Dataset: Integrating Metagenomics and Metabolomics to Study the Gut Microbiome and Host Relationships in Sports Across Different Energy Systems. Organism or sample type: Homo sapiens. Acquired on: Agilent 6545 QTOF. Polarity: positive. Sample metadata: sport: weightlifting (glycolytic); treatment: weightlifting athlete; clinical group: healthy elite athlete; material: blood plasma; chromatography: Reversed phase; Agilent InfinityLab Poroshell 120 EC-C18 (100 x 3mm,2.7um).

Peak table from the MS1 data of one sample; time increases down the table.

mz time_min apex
451.364 13.02 1.5e3
489.320 13.02 1.5e3
298.366 13.02 1.2e3
823.541 13.02 1.1e3
468.390 13.04 5.1e3
163.112 13.04 2.9e3
133.101 13.04 1.7e3
445.332 13.04 1.2e3
232.170 13.06 3.7e3
617.427 13.06 2.6e3
485.323 13.06 1.3e3
311.295 13.07 8.2e3
454.382 13.07 3.2e3
620.495 13.07 3.0e3
311.313 13.07 1.6e3
406.330 13.07 1.5e3
573.400 13.09 3.2e3
769.556 13.09 1.5e3
860.499 13.09 1.4e3
121.072 13.09 1.3e3
149.132 13.09 1.2e3
607.181 13.11 4.0e3
904.479 13.11 3.6e3
880.479 13.11 2.5e3
191.143 13.11 1.7e3
744.552 13.11 1.2e3
889.528 13.11 1.2e3
512.416 13.12 7.9e3
341.305 13.12 7.9e3
473.362 13.12 5.9e3
504.307 13.12 4.6e3
478.330 13.12 3.7e3
529.376 13.12 3.4e3
619.310 13.12 2.7e3
249.186 13.12 2.5e3
491.374 13.12 2.5e3
517.373 13.12 2.3e3
341.288 13.12 1.9e3
447.347 13.12 1.9e3
247.206 13.12 1.8e3
